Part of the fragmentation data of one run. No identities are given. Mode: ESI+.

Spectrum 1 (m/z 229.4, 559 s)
67.1 14
81.2 8
91.1 25
93.2 6
105.2 15
107.2 13
109.2 22
119.2 7
133.2 99
143.2 8
151.3 46
161.3 29
179.3 26
215.3 100

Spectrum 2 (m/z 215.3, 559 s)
67.1 18
81.2 11
91.1 29
105.2 19
107.2 16
109.2 33
119.2 8
133.2 100
143.2 8
151.3 53
161.3 24
179.3 11
197.3 21
215.3 70

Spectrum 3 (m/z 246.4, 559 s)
67.1 5
91.1 9
105.2 4
107.2 6
109.2 10
133.2 50
143.2 3
151.3 30
161.3 15
179.3 19
197.3 24
211.3 5
215.3 100
229.4 12

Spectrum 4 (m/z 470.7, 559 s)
315.5 40
343.5 50
361.5 40
361.5 46
375.6 60
389.5 42
393.5 41
403.5 39
403.6 99
421.6 82
421.6 100
435.6 93
453.6 50
453.7 85

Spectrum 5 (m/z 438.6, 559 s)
283.4 28
329.5 40
336.5 29
343.5 47
357.5 28
361.5 39
371.5 36
375.6 38
389.5 74
403.6 73
403.6 37
407.6 31
421.6 100
438.6 36

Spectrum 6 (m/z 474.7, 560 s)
259.4 44
315.4 47
333.5 47
347.5 57
375.5 49
379.6 69
393.5 65
407.6 92
425.6 57
425.6 100
439.6 82
457.7 66
474.7 59
474.7 49

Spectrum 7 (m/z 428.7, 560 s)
173.5 37
301.4 41
315.5 45
333.5 35
333.5 53
347.5 36
351.5 52
361.5 69
379.5 72
379.6 84
393.5 42
393.6 100
411.6 54
411.6 81

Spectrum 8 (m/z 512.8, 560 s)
173.5 39
385.5 45
403.6 44
417.6 45
431.6 41
435.6 39
445.6 81
463.6 73
463.7 93
477.6 48
477.7 100
477.7 50
478.7 44
495.7 48

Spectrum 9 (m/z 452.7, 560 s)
299.4 33
345.5 49
359.5 45
359.5 40
377.5 53
387.5 34
387.6 54
391.6 35
405.6 87
405.6 57
419.6 70
419.6 100
437.6 92
437.7 62

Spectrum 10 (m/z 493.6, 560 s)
85.1 15
89.1 15
93.2 14
105.2 12
117.2 12
119.2 11
131.2 9
133.2 15
143.2 10
157.3 10
211.4 8
493.6 100
493.7 13
493.7 21

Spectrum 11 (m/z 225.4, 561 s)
79.1 10
81.2 18
93.2 11
95.2 25
109.2 11
123.2 9
125.2 12
147.3 20
149.2 20
165.3 23
183.3 16
193.3 14
197.3 13
225.4 100

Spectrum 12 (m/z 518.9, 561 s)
433.6 1
469.6 2
482.8 3
483.7 2
483.8 1
487.7 1
500.8 20
501.7 2
501.7 2
501.8 11
518.7 4
518.8 2
518.8 2
518.9 100

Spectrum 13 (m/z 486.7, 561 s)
331.5 36
359.5 39
377.5 35
387.5 38
391.6 52
405.6 48
419.6 66
437.6 36
437.6 100
438.6 36
451.6 69
451.7 38
452.6 37
469.7 52

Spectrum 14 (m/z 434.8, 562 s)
75.1 15
106.2 6
137.2 4
155.2 9
270.5 6
288.6 100
289.6 13
357.5 5
385.5 4
399.6 4
403.6 4
417.6 6
434.6 4
434.8 90

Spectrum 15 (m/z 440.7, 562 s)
313.5 40
327.5 35
331.5 41
345.5 64
359.5 34
363.5 38
363.5 47
373.5 54
377.6 35
391.5 51
391.6 100
405.6 99
423.6 53
423.6 93

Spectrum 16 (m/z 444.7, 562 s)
173.5 36
317.5 47
331.5 34
335.5 45
345.5 32
349.5 48
363.5 47
367.5 48
377.5 74
395.5 49
395.6 100
403.6 38
409.6 73
427.6 47

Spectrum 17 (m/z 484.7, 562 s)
357.5 41
357.5 38
375.5 39
389.5 59
403.5 38
417.6 57
417.6 62
431.6 39
435.6 100
435.6 80
449.6 64
449.7 90
467.7 71
467.7 60

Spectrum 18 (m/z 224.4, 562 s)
93.2 12
114.1 10
121.2 4
136.2 6
148.2 4
150.2 6
152.3 6
163.3 8
164.3 37
165.2 6
178.3 7
206.4 65
224.4 15
224.4 100

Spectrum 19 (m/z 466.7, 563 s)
173.5 33
357.5 30
371.5 37
371.6 35
389.5 31
399.6 48
413.6 36
417.6 65
417.6 63
431.6 36
431.6 100
435.6 36
449.6 56
449.7 86

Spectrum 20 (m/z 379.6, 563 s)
199.3 37
241.4 42
250.3 38
259.4 40
287.4 40
301.4 38
317.5 39
319.5 45
329.5 43
345.5 71
347.5 47
363.5 86
379.5 100
379.6 57

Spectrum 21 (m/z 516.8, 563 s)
173.5 66
357.5 34
407.6 45
417.6 53
421.6 51
435.6 62
449.6 71
449.7 47
467.6 59
467.7 100
481.7 48
499.7 42
516.7 48
516.8 71

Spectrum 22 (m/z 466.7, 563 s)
173.5 34
371.5 33
371.6 55
389.5 41
399.6 42
413.6 40
417.6 67
417.6 68
431.6 50
431.6 98
449.6 88
449.7 100
466.7 50
466.7 42

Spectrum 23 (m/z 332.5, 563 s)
125.2 5
149.2 15
169.3 5
187.3 9
205.3 38
215.3 7
233.3 70
234.4 7
251.4 17
265.4 100
266.4 12
273.4 5
297.5 8
315.5 5

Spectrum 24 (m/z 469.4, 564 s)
168.2 1
169.2 10
173.5 1
174.2 18
175.2 5
186.2 2
301.3 1
327.3 2
359.5 1
420.6 1
434.6 1
452.6 1
469.4 100
469.6 2

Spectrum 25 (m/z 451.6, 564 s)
341.5 23
357.5 46
375.6 23
385.5 33
389.6 26
403.5 27
403.6 50
417.6 70
419.6 32
434.6 25
435.6 35
435.6 72
451.6 100
451.7 30

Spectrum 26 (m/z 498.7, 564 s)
343.5 34
371.5 48
389.5 35
403.6 53
417.6 47
421.6 35
431.6 88
431.6 37
449.6 100
449.7 42
450.6 46
463.7 90
463.7 67
481.7 61

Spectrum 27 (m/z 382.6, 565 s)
231.3 21
245.4 26
273.4 21
301.5 24
305.4 36
315.5 21
319.5 23
319.5 27
333.5 31
333.5 38
347.5 28
347.5 100
365.5 40
365.6 83

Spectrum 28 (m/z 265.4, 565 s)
81.2 19
93.2 11
125.2 20
145.2 10
149.2 57
159.3 14
187.3 25
191.3 17
205.3 69
215.3 19
233.3 100
247.4 10
265.4 44
265.4 12

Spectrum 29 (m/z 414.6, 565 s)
245.4 15
259.4 17
287.4 25
301.4 16
305.4 27
319.5 24
333.5 17
337.5 21
347.5 31
365.5 48
373.5 14
379.6 33
397.6 23
414.7 100

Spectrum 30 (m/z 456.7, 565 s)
331.5 45
349.5 42
349.5 37
359.5 46
363.5 35
363.5 42
381.5 46
381.6 42
391.6 76
409.6 100
409.6 82
423.6 38
423.6 61
441.7 41

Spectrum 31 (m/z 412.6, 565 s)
257.4 36
303.4 49
317.5 55
331.4 34
335.5 51
345.5 45
345.5 40
349.5 35
363.5 100
363.5 48
377.5 67
377.6 51
395.6 87
395.6 44

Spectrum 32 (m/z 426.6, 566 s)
101.2 56
271.4 29
299.4 43
317.5 46
331.5 61
345.5 30
349.5 54
359.5 54
363.5 43
377.5 100
391.6 97
391.6 30
409.6 99
426.7 32

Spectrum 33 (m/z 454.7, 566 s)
345.5 38
345.5 38
359.5 53
359.5 58
363.5 40
377.5 57
387.6 64
405.6 96
405.6 78
419.6 54
419.6 100
437.6 85
437.7 82
454.8 39

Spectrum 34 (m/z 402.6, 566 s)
83.1 43
113.2 69
159.2 100
195.3 40
247.4 39
255.4 79
275.4 46
293.4 47
307.5 69
317.5 67
335.5 62
353.5 44
353.5 70
367.5 52

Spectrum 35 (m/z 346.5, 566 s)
61.1 11
110.2 24
128.2 21
158.2 28
176.2 100
194.3 68
237.4 9
251.4 21
261.4 46
279.4 21
293.5 31
298.5 40
328.5 21
346.5 62

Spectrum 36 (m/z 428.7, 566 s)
173.5 38
275.4 34
303.4 48
321.5 57
335.5 59
349.5 55
353.5 53
363.5 71
363.5 47
381.5 100
381.6 45
395.6 47
395.6 46
413.6 37

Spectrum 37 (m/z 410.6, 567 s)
287.4 37
297.4 33
301.4 41
315.4 34
315.5 49
333.5 36
333.5 61
343.5 53
347.5 39
361.5 50
361.5 84
375.6 84
393.5 59
393.6 100

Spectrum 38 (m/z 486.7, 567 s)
173.5 37
299.4 33
331.5 35
359.5 47
377.5 43
387.5 47
391.6 46
405.6 36
419.6 75
437.6 100
438.6 36
451.6 73
469.7 58
486.6 38

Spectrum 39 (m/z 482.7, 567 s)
93.2 47
121.2 59
373.5 46
387.6 58
401.6 43
405.6 51
415.6 82
433.6 56
433.6 96
447.6 100
447.7 76
465.6 54
465.7 99
465.7 47

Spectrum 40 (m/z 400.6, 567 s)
231.3 30
245.4 47
273.4 43
277.4 34
291.4 51
305.4 61
319.4 38
323.5 41
333.5 42
351.5 100
351.5 36
365.5 45
365.6 37
383.6 54

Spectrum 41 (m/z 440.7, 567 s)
315.4 42
333.5 42
347.5 54
347.5 33
361.5 38
365.5 48
375.5 51
375.6 50
379.6 32
393.5 100
393.6 52
407.6 78
407.6 71
425.6 72

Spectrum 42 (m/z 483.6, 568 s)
121.2 18
173.5 15
389.5 15
407.6 14
417.6 17
417.6 19
435.6 33
435.6 19
448.6 14
449.6 26
449.7 21
467.7 25
467.7 15
483.6 100

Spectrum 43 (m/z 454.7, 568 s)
345.5 46
359.5 52
359.5 44
363.5 33
377.5 56
387.5 50
387.6 63
391.6 35
405.6 84
405.6 69
419.6 60
419.6 100
437.6 85
437.7 70

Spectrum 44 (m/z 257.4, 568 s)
81.2 14
95.2 14
119.2 15
123.2 16
133.2 14
147.3 37
175.3 28
175.3 24
185.3 14
193.3 38
193.4 17
203.3 14
221.4 100
239.4 41

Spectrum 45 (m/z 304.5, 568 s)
81.2 25
95.2 23
125.2 18
139.2 14
149.3 14
173.3 85
191.3 100
209.4 25
219.4 20
223.4 95
237.4 25
251.4 15
269.4 21
290.4 15

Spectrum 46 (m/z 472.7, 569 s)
317.5 34
345.5 48
363.5 43
373.5 33
377.5 50
391.5 60
395.6 34
405.6 56
405.6 53
423.6 100
423.6 53
437.6 53
437.7 57
455.6 41

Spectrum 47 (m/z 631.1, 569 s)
98.2 3
123.2 1
168.3 4
173.5 2
173.5 4
258.4 2
276.5 1
304.5 2
577.0 1
595.0 10
596.0 6
613.0 21
614.0 12
631.1 100

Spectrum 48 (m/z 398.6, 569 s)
271.4 43
289.4 67
289.4 55
303.5 62
321.5 74
321.5 48
331.5 69
335.5 48
349.5 90
349.5 88
363.5 99
363.6 44
381.5 76
381.6 100

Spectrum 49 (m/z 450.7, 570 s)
341.5 33
355.5 47
355.5 31
359.5 30
373.5 55
383.5 30
387.6 37
401.6 62
415.6 61
415.6 60
419.6 36
433.6 100
433.7 76
450.7 60

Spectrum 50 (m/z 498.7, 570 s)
173.5 70
387.6 46
391.6 57
405.6 59
415.6 41
419.6 47
423.6 53
433.6 80
437.6 41
451.6 81
451.6 100
452.6 38
465.7 91
483.7 41

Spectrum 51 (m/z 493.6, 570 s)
93.2 23
131.2 16
143.2 17
157.3 16
173.5 24
427.6 18
445.6 17
445.6 20
459.7 30
477.7 32
493.6 100
493.7 50
493.7 88
493.7 23

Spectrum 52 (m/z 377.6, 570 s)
232.3 39
257.4 40
269.4 41
285.4 55
287.4 50
301.4 57
317.5 87
319.5 44
331.5 41
345.5 100
347.5 58
361.5 40
363.5 37
363.5 86

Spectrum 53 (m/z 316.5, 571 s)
81.2 22
119.2 12
123.2 10
139.2 10
161.3 11
185.3 18
187.3 12
203.3 34
205.4 10
221.4 100
231.4 17
249.4 34
267.4 51
299.5 17

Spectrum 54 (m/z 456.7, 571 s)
301.4 33
329.5 35
347.5 43
361.5 55
365.5 34
375.5 43
379.6 41
389.5 64
393.6 30
407.5 31
407.6 100
421.6 74
421.6 45
439.6 70

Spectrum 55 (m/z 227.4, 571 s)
81.2 47
91.1 35
93.2 39
97.2 32
107.2 45
121.2 37
131.2 37
133.2 100
149.2 34
167.3 73
173.3 69
191.3 43
195.3 35
209.4 100

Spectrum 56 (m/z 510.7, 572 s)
97.1 41
401.6 50
415.6 44
433.6 43
443.6 50
443.6 44
457.7 43
461.6 86
461.7 50
475.7 78
475.7 100
493.7 80
493.7 51
510.9 41

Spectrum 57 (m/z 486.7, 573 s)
299.4 39
317.5 37
359.5 60
377.5 53
391.6 47
405.6 55
419.6 81
419.6 46
437.6 100
437.7 41
438.6 37
451.6 71
451.7 44
469.7 51

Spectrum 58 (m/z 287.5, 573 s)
57.1 31
67.1 33
71.2 25
81.2 37
88.2 30
95.2 37
106.2 76
131.2 20
149.3 20
173.3 100
191.3 75
209.4 26
223.4 27
287.4 20

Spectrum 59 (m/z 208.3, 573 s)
85.0 100
103.1 21
121.1 8
126.1 22
144.1 16
165.2 7
167.2 4
208.3 63

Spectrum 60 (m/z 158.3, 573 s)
57.1 32
102.2 43
158.3 100

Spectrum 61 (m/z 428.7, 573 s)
301.4 49
315.5 76
319.5 49
333.5 100
351.5 45
351.5 52
361.5 71
365.6 41
379.5 52
379.6 100
393.6 97
411.6 42
411.6 57
428.8 54

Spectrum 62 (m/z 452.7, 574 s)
281.4 41
299.5 38
313.5 40
329.5 42
331.5 40
343.5 36
357.5 50
375.6 50
385.5 58
391.6 36
403.6 81
417.6 91
435.6 100
452.7 45

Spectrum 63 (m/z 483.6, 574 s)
81.2 11
89.1 20
93.2 20
119.2 12
133.2 10
141.2 10
147.3 10
289.5 15
435.6 14
449.6 11
449.7 9
467.7 11
467.7 9
483.6 100

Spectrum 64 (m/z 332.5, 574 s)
88.2 8
111.2 46
123.2 19
135.2 9
187.3 19
205.3 23
215.3 18
223.4 25
233.3 32
251.4 100
265.4 14
283.4 10
315.5 8
332.6 56

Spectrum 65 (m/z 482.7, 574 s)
81.2 52
89.1 100
93.2 79
95.2 43
119.2 56
133.2 55
141.2 46
147.3 61
289.5 93
415.6 54
433.6 74
447.6 75
447.7 49
465.7 74

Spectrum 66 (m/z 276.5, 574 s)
95.2 4
107.2 7
111.2 4
121.2 11
131.2 5
139.2 12
149.2 20
167.3 100
177.3 8
181.3 7
195.3 43
209.3 3
213.3 35
227.4 44

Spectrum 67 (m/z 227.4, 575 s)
55.1 12
79.1 7
83.1 8
93.2 11
97.2 9
107.2 9
111.2 10
121.2 23
131.2 7
139.2 33
149.2 20
167.3 100
195.3 15
213.3 8

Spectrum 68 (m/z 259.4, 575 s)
93.2 6
95.2 5
107.2 10
111.2 7
121.2 18
131.2 9
139.2 21
149.2 25
167.3 100
177.3 7
181.3 5
195.3 32
213.3 21
227.4 6

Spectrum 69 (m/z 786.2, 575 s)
123.2 7
162.4 7
173.5 71
173.6 11
244.5 12
288.6 60
289.6 10
378.6 8
485.1 8
708.1 11
709.1 10
726.2 13
727.2 19
786.2 100

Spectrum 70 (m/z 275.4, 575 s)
121.2 15
137.2 11
139.2 11
149.2 22
167.3 100
177.3 12
195.3 42
213.3 32
215.3 16
226.4 19
227.4 44
275.4 17
275.4 20
275.6 82

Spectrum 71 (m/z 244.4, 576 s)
57.1 9
67.1 7
69.1 12
81.2 10
83.2 14
93.2 10
107.2 8
149.3 29
159.3 6
166.3 19
167.3 14
184.4 6
212.4 100
244.5 21

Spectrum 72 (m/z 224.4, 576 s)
58.1 7
79.1 11
91.1 7
93.2 33
114.1 44
121.2 15
142.1 24
160.1 8
164.3 39
165.2 21
178.3 8
206.4 68
224.4 52
224.4 100

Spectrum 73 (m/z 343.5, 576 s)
83.2 27
89.1 6
99.1 48
101.2 21
125.1 19
143.2 49
169.2 5
187.2 7
199.3 23
243.3 100
244.3 7
299.5 4
343.5 24
343.6 10

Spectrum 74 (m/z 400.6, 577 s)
173.5 53
247.4 44
275.4 89
293.4 54
293.4 43
303.4 58
307.5 63
321.5 43
325.5 40
335.5 66
353.5 53
353.5 100
361.5 42
367.5 49

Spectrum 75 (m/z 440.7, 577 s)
313.5 43
331.5 41
345.5 56
363.5 35
366.5 73
373.5 69
377.6 33
391.5 46
391.6 100
398.6 41
405.6 97
423.6 45
423.6 87
440.6 57

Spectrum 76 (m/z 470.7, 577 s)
329.5 30
343.5 38
361.5 44
375.6 50
389.5 34
393.5 35
393.6 35
403.6 70
421.6 46
421.6 100
435.6 88
435.7 32
453.6 39
453.7 53

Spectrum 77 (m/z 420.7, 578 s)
73.1 6
94.2 4
262.5 22
270.5 17
280.5 4
288.6 100
289.6 14
329.5 4
343.5 4
371.5 4
389.5 4
403.6 5
403.6 5
420.7 89

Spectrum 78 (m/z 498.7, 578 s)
173.5 43
389.5 42
403.6 55
417.6 43
421.6 41
431.6 68
431.6 49
449.6 100
449.7 58
450.6 38
463.7 71
463.7 63
481.7 83
481.7 45

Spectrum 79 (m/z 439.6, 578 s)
323.5 58
337.5 15
345.5 11
361.5 20
365.5 100
366.5 19
373.5 13
391.6 15
397.6 47
405.6 16
407.6 19
421.6 20
423.6 16
439.6 61

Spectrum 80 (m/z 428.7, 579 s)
163.3 41
181.3 100
195.3 45
301.4 42
301.5 46
329.5 47
333.5 42
347.5 58
361.5 60
361.6 66
379.6 71
379.6 68
393.6 65
411.6 48

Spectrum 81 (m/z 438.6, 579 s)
323.5 55
329.5 15
343.5 19
361.5 22
365.5 100
371.5 15
389.5 27
397.6 38
403.6 23
403.6 18
407.6 21
421.6 40
421.6 14
438.6 13

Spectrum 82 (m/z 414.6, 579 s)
173.5 25
245.4 34
259.4 37
273.4 24
287.4 44
305.4 55
319.5 52
333.5 47
337.5 33
347.5 62
351.5 30
365.5 100
379.6 53
397.6 52

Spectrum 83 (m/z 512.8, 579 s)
173.5 37
385.5 38
403.6 43
417.6 46
435.6 45
445.6 38
445.6 77
445.7 37
463.6 60
463.7 100
464.7 37
477.7 87
477.7 42
495.7 52

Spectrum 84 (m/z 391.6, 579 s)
149.2 100
151.2 13
167.2 16
225.4 13
313.5 17
331.5 23
357.5 20
359.5 17
373.5 12
373.6 13
375.6 32
391.5 17
391.6 59
391.6 31

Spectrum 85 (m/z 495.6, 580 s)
85.1 17
89.1 13
93.2 14
133.2 12
145.2 12
159.3 13
447.6 15
461.6 11
461.7 13
479.7 14
479.7 11
495.6 100
495.7 11
495.7 16

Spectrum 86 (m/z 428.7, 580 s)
273.4 37
301.4 47
315.5 44
319.5 47
333.5 56
347.5 42
347.5 39
361.5 87
361.6 47
379.5 39
379.6 100
379.6 42
393.6 70
411.6 66

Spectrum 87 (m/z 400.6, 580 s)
109.2 100
169.3 55
245.4 45
273.4 38
291.4 54
305.4 48
319.4 35
323.5 44
333.5 46
333.5 34
351.5 93
365.5 51
365.6 31
383.6 62

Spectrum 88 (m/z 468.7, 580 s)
343.5 38
361.5 31
361.5 43
375.6 44
389.5 34
393.5 30
393.6 31
403.6 57
421.6 68
421.6 100
435.6 89
435.7 30
453.6 47
453.7 64

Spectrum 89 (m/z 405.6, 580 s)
173.5 25
267.4 22
285.4 23
313.5 22
327.5 31
345.5 18
371.6 25
373.5 26
387.6 20
389.5 19
389.6 30
405.6 64
405.6 100
405.6 29

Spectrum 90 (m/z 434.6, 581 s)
75.1 6
270.5 8
288.6 100
289.6 6
357.5 8
385.5 7
399.6 7
399.6 6
403.6 10
417.6 14
417.6 6
434.6 10
434.7 9
434.8 68

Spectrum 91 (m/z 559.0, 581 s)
115.2 11
117.2 100
118.2 8
173.5 11
175.3 54
233.4 28
291.5 13
491.7 8
509.7 8
523.7 8
541.9 35
542.9 16
558.9 10
559.0 13

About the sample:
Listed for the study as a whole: Synechococcus, environmental samples
MS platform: Orbitrap ID-X
Study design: Interlaboratory comparison of LC-MS analysis of marine dissolved organic matter and algal extracts. Samples include algal extracts (A), a mixture (M), and dilutions/mixtures thereof, with blanks and QC mixes measured in triplicate in positive mode.
This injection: extract: PPL solid-phase extraction; method: Orbitrap ID-X, positive mode, MS2
Study: DOM Interlab-LCMS 2021 - lab13
Keywords: DOM, Interlab study
MassIVE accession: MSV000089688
